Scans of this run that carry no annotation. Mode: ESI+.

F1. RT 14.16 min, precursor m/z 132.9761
86.097:23 87.099:13 88.014:9 90.904:55 91.940:8 98.007:13 101.033:12 105.069:8 109.018:18 111.023:15 112.015:6 113.964:100 114.970:20 115.965:6 121.020:17 132.977:43

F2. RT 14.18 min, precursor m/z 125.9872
80.992:8 81.072:9 84.960:100 85.941:11 88.026:13 90.951:6 92.025:12 93.021:24 102.974:13 110.979:6 113.028:11 118.970:4

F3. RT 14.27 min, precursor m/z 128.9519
79.010:4 82.068:11 84.960:11 87.007:10 99.949:5 119.953:8 127.138:14 128.951:100

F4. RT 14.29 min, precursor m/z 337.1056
109.094:10 113.964:9 121.966:11 130.049:14 177.997:9 190.043:13 196.962:10 204.927:13 205.036:9 206.912:16 207.981:9 218.832:10 221.031:12 226.934:10 230.952:10 246.929:12 277.209:14 337.107:100

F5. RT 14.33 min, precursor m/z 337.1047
182.884:17 191.023:14 200.078:12 205.891:15 245.013:28 275.919:16 282.876:17 283.884:12 284.833:14 292.883:14 292.918:13 294.029:16 297.875:12 300.100:16 307.147:14 311.866:19 333.153:15 337.102:100

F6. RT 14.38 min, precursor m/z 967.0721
277.923:5 298.964:5 446.742:5 454.941:6 485.489:5 506.186:8 561.942:8 565.965:8 599.591:7 620.665:5 645.613:6 677.974:6 717.770:5 763.692:5 922.005:100 922.891:7 923.005:14 923.054:13

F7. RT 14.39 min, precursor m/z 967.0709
228.911:5 247.932:9 321.928:13 348.971:6 369.977:7 422.907:7 490.802:6 525.972:6 566.962:7 576.604:6 583.649:5 677.978:5 695.319:7 789.830:6 789.926:6 790.001:13 922.011:100 923.016:14

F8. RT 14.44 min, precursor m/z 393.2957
149.023:27 165.012:12 180.918:10 193.031:10 203.849:10 230.948:10 247.970:12 248.109:10 271.815:9 284.121:10 292.963:10 318.379:13 321.077:12 327.165:10 329.177:19 356.031:14 372.026:15 393.299:100

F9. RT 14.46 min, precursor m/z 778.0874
153.004:11 225.939:22 243.941:11 279.029:12 294.902:14 297.925:14 318.790:14 337.308:14 337.943:19 439.997:14 561.985:17 569.715:14 592.328:17 610.400:13 641.854:14 691.195:24 693.993:100 736.038:32

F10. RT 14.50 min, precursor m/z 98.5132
78.000:32 87.005:100 88.021:15 96.011:70

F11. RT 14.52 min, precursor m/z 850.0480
212.916:4 227.925:6 228.908:3 245.941:5 248.912:4 309.973:3 451.969:4 675.986:9 676.985:3 807.928:4 808.000:100 809.007:14 850.058:11

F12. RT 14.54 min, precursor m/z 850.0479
155.000:3 175.991:4 232.923:4 236.959:3 245.941:8 284.753:3 297.934:4 317.938:3 319.944:3 431.945:5 471.957:4 543.953:6 583.966:3 655.967:5 675.977:11 807.996:100 808.998:16 850.045:24

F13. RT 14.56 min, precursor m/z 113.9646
75.012:8 85.065:9 89.002:12 90.949:23 97.031:8 110.960:7 113.964:100

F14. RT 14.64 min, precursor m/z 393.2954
108.997:14 149.023:14 152.904:12 157.970:9 208.835:9 209.078:10 246.868:12 260.931:10 269.053:11 279.814:9 300.065:12 309.147:15 320.958:19 346.397:18 347.196:11 370.210:12 371.210:13 393.298:100

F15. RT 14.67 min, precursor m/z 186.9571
105.935:19 109.068:11 113.965:12 118.944:33 123.946:12 128.951:56 135.943:12 141.956:10 145.056:11 145.930:61 145.953:9 146.960:24 153.958:22 159.970:22 163.115:9 163.942:100 181.953:88 182.992:10

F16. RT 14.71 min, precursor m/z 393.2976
128.967:14 162.977:20 167.033:18 206.036:19 214.990:11 265.917:15 277.838:16 281.106:12 303.110:16 311.978:13 312.882:18 322.939:15 336.187:11 339.062:12 347.199:13 348.956:15 354.879:20 393.293:100

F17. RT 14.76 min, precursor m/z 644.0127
123.082:10 220.867:12 239.784:8 367.896:9 387.992:9 389.001:13 397.870:9 398.989:8 404.900:8 405.177:9 424.914:10 465.941:15 527.157:7 530.886:10 559.716:8 581.138:8 589.381:12 644.005:100

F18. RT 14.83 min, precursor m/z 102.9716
79.019:63 79.916:3 84.962:18 85.023:6 88.024:100 90.022:8 97.030:80 98.034:11 100.033:18 101.055:6

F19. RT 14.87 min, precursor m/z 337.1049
168.983:7 175.004:7 207.986:8 225.838:6 235.864:10 238.922:10 244.957:9 261.156:14 266.954:8 282.844:8 297.876:7 298.883:13 303.937:6 311.195:6 313.143:6 331.216:9 335.057:10 337.104:100

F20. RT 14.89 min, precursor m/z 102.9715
79.020:100 81.014:10 84.961:31 88.025:95 88.109:12 97.031:58 99.026:10 100.032:9

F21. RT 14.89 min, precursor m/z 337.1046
93.072:10 131.957:16 188.952:18 211.063:10 224.811:11 247.094:10 254.864:13 260.915:9 270.970:13 288.846:14 292.879:11 298.991:11 302.371:11 309.932:8 326.948:12 335.049:8 335.151:13 337.106:100

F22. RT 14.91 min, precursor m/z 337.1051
133.964:8 145.965:6 156.035:9 168.871:11 176.900:9 177.005:11 224.943:7 244.926:14 256.913:8 260.902:7 263.959:13 263.993:11 282.941:8 286.873:8 291.813:13 294.958:9 329.195:7 337.106:100

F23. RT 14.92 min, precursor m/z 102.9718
79.019:58 84.960:30 85.029:5 88.025:100 97.031:24 99.027:5 100.948:8

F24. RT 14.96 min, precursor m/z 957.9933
155.979:8 263.956:10 273.942:8 320.924:14 490.937:7 511.695:15 556.746:7 702.011:11 714.932:23 805.973:9 825.961:7 826.024:7 827.959:6 843.985:7 868.993:10 957.991:100

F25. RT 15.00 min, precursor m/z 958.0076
239.089:44 345.879:41 353.872:22 490.912:44 560.918:30 562.051:38 568.956:42 602.939:36 672.012:42 672.968:39 695.977:42 700.010:41 706.529:25 719.510:59 825.969:100 923.012:50 954.008:34 956.139:50

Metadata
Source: Mus musculus
Acquired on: maXis 4G
Material: portal vein blood plasma
Setting: germ-free
Extract: methanol
Dose: undiluted
Data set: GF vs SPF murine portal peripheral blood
